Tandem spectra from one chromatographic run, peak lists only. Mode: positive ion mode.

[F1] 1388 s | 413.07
395.37 100
394.67 77
283.16 69
350.46 45
353.34 36
325.29 33
311.18 33
291.02 30
377.34 30
339.15 29
355.31 26
266.91 25
381.56 24
371.79 23
209.02 23
159.14 20
352.32 20
323.16 19

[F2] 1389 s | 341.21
323.19 100
280.17 42
209.06 35
267.10 34
281.16 23
211.18 20
285.26 17
283.05 16
295.12 16
136.94 14
237.18 13
225.02 13
312.78 12
180.99 12
265.24 12
235.13 12
253.34 11
298.87 11

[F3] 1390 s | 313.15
268.20 100
295.31 48
180.99 38
252.15 30
282.25 21
266.92 20
313.20 20
271.16 19
255.11 18
182.96 15
285.17 15
253.07 13
123.07 13
277.01 12
255.98 10
257.06 10
197.07 10
239.18 9

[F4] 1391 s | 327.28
309.23 100
266.19 63
282.34 31
253.18 24
267.16 23
136.93 23
99.04 22
242.14 22
299.30 21
281.38 20
285.70 18
122.89 16
195.09 15
214.99 14
237.19 13
197.03 12
229.05 12
139.03 12

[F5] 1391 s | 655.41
637.38 100
625.04 79
595.48 76
383.24 75
375.11 58
359.26 51
599.49 50
433.55 48
421.28 48
357.17 46
453.17 45
455.11 45
509.41 45
408.48 43
331.17 42
423.26 41
392.47 41
306.66 41

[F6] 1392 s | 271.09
240.27 100
243.13 75
253.21 63
254.22 36
201.07 21
197.06 11
256.15 10
271.12 8
252.39 7
225.12 7
171.13 7
215.12 6
168.92 6
109.03 6
234.97 5
255.21 5
228.99 4
214.19 4

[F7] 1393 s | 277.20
235.08 100
259.21 70
236.05 60
231.13 16
241.17 16
163.06 16
221.09 15
149.02 14
217.16 12
174.98 10
189.04 10
219.04 9
177.04 9
249.23 9
122.96 8
147.05 8
161.11 7
193.14 7

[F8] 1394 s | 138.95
120.91 100
96.97 43
110.93 28
139.04 24
94.93 21
92.92 15
97.80 8
80.93 6
68.77 6
78.91 3
95.98 2
56.86 2

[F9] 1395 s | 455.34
437.36 100
325.26 66
367.01 65
395.13 54
251.05 43
267.15 38
409.22 34
337.25 34
323.11 31
265.08 26
339.12 24
446.09 22
209.06 21
295.19 21
377.42 21
350.43 20
397.18 20
353.14 19

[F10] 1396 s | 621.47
621.45 100
603.55 81
561.33 43
563.38 34
463.26 20
505.48 19
349.21 18
547.37 17
491.18 16
377.39 15
519.54 15
435.13 14
407.10 14
611.73 13
311.19 12
507.33 12
413.19 12
361.35 12

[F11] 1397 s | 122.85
122.89 100
80.84 66
94.99 53
66.89 8
94.29 7
56.79 6
106.88 3
104.95 2
92.96 2
81.77 2
105.85 2

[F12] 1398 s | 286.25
173.06 100
130.99 88
199.05 69
216.06 59
171.06 39
116.93 29
258.17 23
144.98 18
128.96 15
157.04 14
268.25 11
180.98 10
241.20 9
142.97 9
175.20 7
244.09 5
202.22 5
188.01 5

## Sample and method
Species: Echinacea purpurea
Instrument: LTQ XL
Material: root extract
Title: Analysis of botanicals and botanical supplements by LC-MS/MS-based molecular networking: approaches for annotating plant metabolites and authentication
